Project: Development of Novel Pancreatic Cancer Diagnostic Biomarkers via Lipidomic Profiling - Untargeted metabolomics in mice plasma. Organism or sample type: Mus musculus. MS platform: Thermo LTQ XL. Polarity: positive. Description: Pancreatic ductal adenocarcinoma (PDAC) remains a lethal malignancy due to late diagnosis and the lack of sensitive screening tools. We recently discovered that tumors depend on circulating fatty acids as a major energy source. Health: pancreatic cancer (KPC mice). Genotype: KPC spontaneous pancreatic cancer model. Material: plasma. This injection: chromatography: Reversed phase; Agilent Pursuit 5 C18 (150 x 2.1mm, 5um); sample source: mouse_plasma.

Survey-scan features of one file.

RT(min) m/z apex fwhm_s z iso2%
0.13 280.161 3.3e5 8 - -
0.43 152.946 3.0e5 4 - -
0.44 280.161 3.0e5 3 - -
1.02 195.035 4.6e5 4 - -
1.17 219.025 1.8e6 12 - -
1.20 203.051 1.4e7 12 1 -
1.20 271.039 9.4e5 6 - -
1.20 225.033 8.7e5 5 - -
1.21 301.140 4.0e6 14 - -
1.21 140.067 2.3e6 10 - -
1.21 118.086 1.9e6 17 - -
1.21 83.046 2.1e6 12 - -
1.21 281.171 1.8e6 16 - -
1.21 261.129 1.8e6 13 - -
1.21 90.976 1.8e6 10 - -
1.22 217.103 8.8e6 12 - -
1.23 226.950 2.6e6 10 - -
1.23 115.036 1.2e6 7 - -
1.23 104.106 9.8e5 10 - -
1.24 275.145 8.9e5 5 - -
1.26 135.002 3.6e6 8 - -
1.26 158.963 2.7e6 11 - -
1.26 157.083 1.6e6 16 - -
1.26 270.976 1.4e6 5 - -
1.26 216.922 1.3e6 13 - -
1.31 289.161 1.1e6 6 - -
1.32 333.187 1.0e6 5 - -
1.32 245.135 1.0e6 4 - -
1.32 377.213 6.6e5 2 - -
1.33 132.101 4.9e6 15 - -
1.33 166.085 1.3e6 11 - -
1.33 347.202 1.1e6 2 - -
1.33 391.228 8.7e5 2 - -
1.33 303.176 8.4e5 2 - -
1.33 80.947 6.4e5 5 - -
1.34 273.065 8.4e5 2 - -
1.39 273.166 6.5e5 3 - -
1.43 455.299 1.0e6 6 - -
1.46 253.099 1.1e6 5 - -
1.47 229.140 1.9e6 6 - -
1.49 207.158 2.1e6 7 - -
1.53 359.202 1.6e6 10 - -
1.54 391.228 1.3e6 5 - -
1.57 267.115 2.9e6 7 - -
1.57 301.099 1.2e6 5 - -
1.57 289.097 1.1e6 5 - -
1.61 121.122 1.7e7 115 - -
1.61 168.047 1.1e7 8 1 -
1.61 103.111 9.6e6 115 - -
1.61 79.075 2.0e6 112 - -
1.63 405.244 2.2e6 6 - -
1.63 373.218 1.6e6 6 - -
1.63 421.315 1.1e6 33 - -
1.72 436.315 8.3e5 5 - -
1.73 376.258 7.2e7 13 1 2
1.73 398.240 8.6e6 21 1 -
1.73 393.284 2.1e7 17 1 -
1.73 751.509 2.2e6 10 - -
1.73 149.023 7.9e5 3 - -
1.76 61.064 6.8e6 71 - -
1.80 419.259 2.3e6 8 - -
1.84 387.233 1.3e6 8 - -
1.84 373.218 1.2e6 8 - -
1.84 449.346 8.2e5 13 - -
2.00 616.174 7.8e5 8 - -
2.04 387.233 1.4e6 9 - -
2.04 401.249 7.2e5 6 - -
2.05 433.275 2.2e6 9 - -
2.06 419.259 7.7e5 7 - -
2.07 145.016 1.3e6 75 - -
2.17 392.253 1.5e6 9 - -
2.17 414.234 8.3e5 7 - -
2.24 260.236 2.5e6 8 - -
2.25 239.161 1.1e6 10 - -
2.29 122.125 1.2e6 110 - -
2.29 199.168 7.1e5 23 - -
2.29 433.275 7.1e5 7 - -
2.29 157.083 6.4e5 47 - -
2.29 205.074 1.1e6 66 - -
2.29 135.101 1.0e6 109 - -
2.33 447.290 1.9e6 9 - -
2.33 401.249 1.0e6 9 - -
2.46 325.197 5.6e5 7 - -
2.62 461.306 1.2e6 7 - -
2.62 415.264 6.7e5 4 - -
2.63 274.273 9.4e5 10 - -
2.66 235.168 6.5e5 5 - -
2.74 239.199 7.3e5 5 - -
2.80 288.288 5.5e6 15 1 -
2.90 259.189 1.1e7 9 1 -
2.90 281.171 6.8e6 9 - -
2.92 301.140 8.8e6 13 1 -
2.92 282.174 9.5e5 6 - -
2.93 149.023 4.4e6 12 - -
2.95 279.158 8.0e6 20 1 -
2.95 205.084 2.1e6 11 - -
3.05 200.200 9.1e5 4 - -
3.07 393.309 3.5e7 8 1 3
3.07 415.291 4.5e6 8 1 -
3.10 290.283 7.7e6 10 1 -
3.15 352.306 5.0e6 5 - -
3.15 349.233 2.0e6 6 - -
3.15 344.278 1.5e6 5 - -
3.27 309.202 5.2e7 9 1 -
3.27 199.168 4.6e7 7 1 -
3.27 325.176 3.3e6 8 - -
3.28 69.069 2.7e6 7 - -
3.29 111.116 1.9e7 7 1 -
3.30 287.221 2.5e7 8 1 -
3.30 304.247 2.1e7 8 1 -
3.36 290.283 9.2e5 9 - -
3.38 329.257 9.3e5 2 - -
3.39 281.171 1.9e6 21 - -
3.39 205.085 8.5e5 15 - -
3.43 157.083 5.3e5 10 - -
3.44 79.075 1.6e6 49 - -
3.44 122.125 9.4e5 31 - -
3.44 302.143 7.9e5 12 - -
3.53 590.487 8.0e5 4 - -
3.54 297.239 4.9e5 3 - -
3.55 518.321 6.2e5 3 - -
3.56 351.322 9.2e5 5 - -
3.61 494.322 2.2e6 5 - -
3.63 569.340 6.6e5 2 - -
3.65 566.319 8.3e5 2 - -
3.69 228.231 2.5e6 5 - -
3.73 568.337 3.4e6 4 1 -
3.73 316.320 2.4e6 11 - -
3.73 566.319 9.8e5 4 - -
3.73 135.101 9.4e5 28 - -
3.74 544.337 7.4e6 5 1 -
3.78 200.200 1.5e6 7 - -
3.79 520.337 2.1e7 6 1 5
3.80 542.319 2.0e6 11 - -
3.83 288.267 7.6e5 3 - -
3.85 546.353 6.9e5 2 - -
3.86 214.252 2.2e6 9 - -
3.87 518.319 1.0e6 3 - -
3.91 255.242 1.1e7 4 1 -
3.91 301.140 2.5e6 8 - -
3.91 309.250 1.6e6 2 - -
3.91 281.171 1.2e6 8 - -
3.94 546.353 1.7e6 3 - -
3.94 522.353 2.8e6 3 - -
3.95 122.125 7.1e5 3 - -
4.01 496.337 4.1e7 7 1 4
4.01 518.320 4.3e6 7 - -
4.03 230.247 1.1e7 22 1 -
4.03 337.272 5.2e6 4 - -
4.03 355.283 4.8e6 4 - -
4.03 377.265 4.4e6 4 - -
4.06 242.247 1.9e6 3 - -
4.07 522.352 1.4e7 7 1 -
4.09 544.336 1.8e6 6 - -
4.11 372.309 1.5e6 2 - -
4.12 318.314 3.2e6 10 - -
4.14 269.258 4.3e6 4 - -
4.14 316.320 2.7e6 12 - -
4.17 256.262 2.2e7 4 1 -
4.20 325.309 7.6e6 13 1 -
4.20 365.301 4.2e6 13 - -
4.20 283.262 2.5e6 13 - -
4.21 279.158 3.0e6 19 - -
4.21 301.140 2.2e6 20 - -
4.21 313.273 1.8e6 3 - -
4.25 510.353 1.4e6 2 - -
4.26 304.260 1.9e6 3 - -
4.27 282.278 1.6e7 6 1 -
4.28 270.278 2.9e6 5 - -
4.29 228.231 3.1e7 6 1 -
4.30 379.280 5.2e6 4 - -
4.31 339.288 4.0e6 4 - -
4.31 357.298 2.4e6 3 - -
4.31 353.265 1.9e6 2 - -
4.37 283.273 6.2e7 4 1 -
4.37 240.267 3.4e6 4 - -
4.38 337.281 1.7e7 3 1 -
4.38 353.255 2.1e6 2 - -
4.40 408.306 2.1e6 2 - -
4.41 546.351 3.8e6 7 - -
4.44 524.369 2.1e7 6 1 4
4.46 79.075 1.1e6 5 - -
4.48 298.309 7.8e6 4 1 -
4.52 242.247 6.2e6 5 - -
4.53 228.195 8.1e6 4 - -
4.53 408.307 2.2e6 3 - -
4.53 244.190 1.9e6 3 - -
4.54 270.278 1.4e7 5 1 -
4.60 297.289 6.1e6 4 - -
4.61 371.100 8.1e6 5 - -
4.61 372.099 1.8e6 2 - -
4.63 546.350 1.9e6 2 - -
4.63 351.296 1.9e6 2 - -
4.64 413.264 1.8e7 6 1 -
4.64 284.293 1.4e7 4 1 -
4.64 306.276 4.5e6 3 - -
4.66 391.283 2.2e7 14 1 -
4.67 149.023 3.8e6 20 - -
4.67 279.158 3.2e6 26 - -
4.70 473.316 6.5e6 5 1 -
4.71 371.314 1.0e7 7 1 -
4.71 393.296 4.7e6 11 - -
4.71 310.309 3.5e6 5 - -
4.74 312.325 5.0e6 4 - -
4.75 256.262 6.9e7 6 1 -
4.76 298.309 2.2e6 4 - -
4.80 230.247 9.4e5 2 - -
4.83 381.286 2.3e6 4 - -
4.84 365.312 1.4e7 5 1 -
4.84 268.299 3.9e6 5 - -
4.85 311.304 6.9e7 5 1 2
4.85 621.602 1.4e6 3 - -
4.92 301.140 1.9e6 22 - -
4.92 230.247 1.1e6 6 - -
4.93 244.262 9.9e5 5 - -
4.94 281.171 1.0e6 5 - -
4.96 326.340 9.6e6 5 1 -
4.98 462.145 2.4e6 4 - -
4.98 280.262 1.6e6 3 - -
4.98 282.278 1.5e6 13 - -
4.99 445.118 1.9e6 4 - -
5.02 270.278 1.0e7 6 1 -
5.02 407.384 8.4e6 12 1 -
5.03 298.309 2.5e7 4 1 -
5.05 320.291 1.8e6 3 - -
5.06 352.356 1.4e6 3 - -
5.06 312.325 2.2e6 5 - -
5.06 340.356 9.3e5 3 - -
5.10 179.063 1.5e6 11 - -
5.10 505.344 1.1e6 2 - -
5.15 457.340 5.9e6 8 - -
5.17 435.358 4.2e7 7 1 3
5.17 338.340 2.7e7 7 1 -
5.17 98.984 2.8e6 6 - -
5.17 211.109 1.9e6 5 - -
5.18 323.233 4.4e6 6 - -
5.18 869.710 1.6e6 2 - -
5.18 458.343 1.5e6 5 - -
5.18 360.322 5.1e6 10 - -
5.23 366.321 3.0e6 5 - -
5.25 340.356 9.3e6 5 1 -
5.27 284.294 8.0e7 7 1 2
5.30 421.323 3.6e6 4 - -
5.30 279.158 2.3e6 16 - -
5.30 391.283 2.0e6 13 - -
5.32 259.189 1.8e6 19 - -
5.33 149.023 1.6e6 12 - -
5.34 298.309 2.9e6 7 - -
5.34 400.341 1.1e6 4 - -
5.36 419.344 1.1e6 2 - -
5.37 536.163 1.4e6 4 - -
5.37 256.262 9.7e5 3 - -
5.45 242.283 7.3e6 13 1 -
5.54 308.294 2.2e6 5 - -
5.56 463.317 3.8e6 13 1 -
5.56 447.342 1.6e7 20 1 -
5.56 313.236 1.7e6 15 - -
5.57 425.360 5.0e7 16 1 4
5.57 281.210 4.0e6 16 - -
5.57 682.631 2.3e6 16 1 -
5.58 341.267 9.1e5 5 - -
5.65 155.070 1.1e6 11 - -
5.65 396.418 9.8e5 3 - -
5.68 326.340 9.9e5 3 - -
5.77 259.281 8.6e6 45 - -
5.77 259.189 1.3e6 10 - -
5.80 322.309 9.6e5 3 - -
5.83 442.352 7.2e6 6 1 -
5.86 258.278 4.5e7 45 - -
5.86 312.325 1.9e6 6 - -
5.86 79.075 7.2e5 34 - -
5.89 256.262 5.4e5 23 - -
5.90 701.557 6.9e5 5 - -
5.94 149.023 1.2e6 33 - -
5.94 260.285 5.8e5 15 - -
5.95 301.140 2.8e6 32 - -
5.95 281.171 1.3e6 25 - -
5.95 391.283 9.3e5 31 - -
5.95 413.264 7.4e5 17 - -
5.95 157.083 7.0e5 25 - -
5.95 115.356 5.7e5 4 - -
6.03 104.106 5.3e5 5 - -
6.03 230.247 4.2e5 3 - -
6.11 368.351 1.1e6 13 - -
6.11 756.551 7.2e5 6 - -
6.17 806.567 5.0e5 4 - -
6.21 424.449 1.5e6 5 - -
6.29 782.566 1.8e6 6 1 -
6.29 685.433 8.7e5 8 - -
6.30 665.457 7.7e5 5 - -
6.30 920.721 5.4e5 3 - -
6.31 756.551 5.4e5 2 - -
6.33 663.450 7.8e6 6 1 -
6.34 379.353 1.2e7 7 1 -
6.34 703.571 5.8e6 4 1 -
6.34 115.350 9.7e5 10 - -
6.34 145.989 7.8e5 10 - -
6.34 77.218 6.7e5 7 - -
6.34 93.432 6.0e5 6 - -
6.36 104.106 7.6e5 7 - -
6.40 806.565 2.0e6 6 1 -
6.45 259.189 3.8e5 7 - -
6.45 145.990 3.8e5 6 - -
6.45 301.139 2.7e5 4 - -
6.46 77.218 3.1e5 5 - -
6.49 115.349 3.5e5 2 - -
6.51 782.566 2.0e6 6 1 12
6.55 259.189 2.9e5 3 - -
6.58 808.581 3.7e5 4 - -
6.59 115.359 2.5e5 5 - -
6.59 146.000 2.0e5 5 - -
6.64 760.573 2.7e5 7 - -
6.68 77.223 2.4e5 11 - -
6.72 145.997 2.4e5 5 - -
6.76 780.548 2.1e5 11 - -
6.86 209.050 4.1e5 12 - -
6.86 115.356 4.0e5 4 - -
6.88 452.480 1.7e6 10 1 -
6.90 281.171 4.0e5 11 - -
6.94 758.566 3.1e6 9 1 -
6.94 784.581 1.9e6 9 1 -
6.94 782.566 7.8e5 8 - -
6.94 810.597 6.8e5 5 - -
6.95 369.349 1.3e7 8 1 -
7.01 104.106 7.1e5 11 - -
7.01 279.158 6.8e5 15 - -
7.01 391.282 4.9e5 8 - -
7.02 301.139 1.1e6 15 - -
7.02 284.293 4.4e5 26 - -
7.02 768.586 5.6e5 4 - -
7.03 272.293 1.5e6 18 - -
7.03 259.281 1.0e6 14 - -
7.04 259.201 7.6e5 6 - -
7.05 149.022 5.7e5 12 - -
7.06 281.171 5.9e5 9 - -
7.11 834.597 6.1e5 6 1 -
7.11 115.377 4.2e5 2 - -
7.12 734.566 4.2e5 5 - -
7.17 782.564 2.4e5 3 - -
7.18 760.582 1.5e6 6 1 -
7.19 259.203 4.0e5 18 - -
7.19 122.125 2.5e5 20 - -
7.23 115.362 2.8e5 4 - -
7.26 810.596 1.4e6 8 - -
7.26 185.092 3.3e5 26 - -
7.26 143.045 2.8e5 19 - -
7.29 811.600 6.6e5 8 - -
7.32 115.367 3.1e5 6 - -
7.32 466.495 2.7e5 4 - -
7.32 281.171 2.2e5 8 - -
7.33 77.230 2.1e5 11 - -
7.41 786.597 1.9e6 19 1 13
7.46 146.012 2.0e5 3 - -
7.50 115.366 2.4e5 5 - -
7.53 421.399 5.0e5 9 - -
7.55 808.579 2.8e5 13 - -
7.63 508.579 2.9e5 8 - -
7.69 259.200 6.8e5 14 - -
7.73 480.511 4.4e6 11 1 -
7.75 812.613 4.0e5 6 - -
7.80 259.189 7.0e5 4 - -
7.84 115.382 4.4e5 3 - -
7.86 79.075 5.4e5 45 - -
7.87 270.314 8.3e6 14 1 -
7.87 195.035 4.2e5 24 - -
7.88 259.281 8.6e5 46 - -
7.91 391.282 4.2e5 4 - -
7.93 143.045 5.4e5 6 - -
8.02 259.204 9.1e5 20 - -
8.02 135.101 3.9e5 6 - -
8.03 494.527 7.0e5 21 - -
8.09 104.106 5.0e5 3 - -
8.14 788.613 7.0e5 8 - -
8.23 143.045 4.9e5 23 - -
8.31 230.247 4.9e5 13 - -
8.43 286.309 3.4e7 73 1 2
8.49 104.106 7.9e5 3 - -
8.53 259.189 1.4e6 22 - -
8.53 259.269 1.1e6 18 - -
8.53 143.045 5.9e5 7 - -
8.68 104.106 8.7e5 4 - -
8.69 647.456 1.8e6 9 1 -
8.73 104.106 7.4e5 4 - -
8.76 508.543 6.5e6 12 1 -
8.76 391.282 7.6e5 58 - -
8.78 298.345 5.7e5 3 - -
8.82 259.281 1.1e6 36 - -
8.85 259.204 1.3e6 36 - -
8.85 309.202 6.2e5 5 - -
8.86 104.106 7.1e5 3 - -
8.97 369.350 7.7e5 23 - -
8.97 272.293 7.0e5 27 - -
9.04 463.446 2.0e7 11 1 4
9.04 482.952 5.7e5 5 - -
9.13 522.559 5.9e5 6 - -
9.15 813.682 1.0e6 11 1 -
9.27 259.281 7.8e5 6 - -
9.28 259.202 1.1e6 6 - -
9.33 259.264 7.9e5 3 - -
9.44 369.350 6.1e5 13 - -
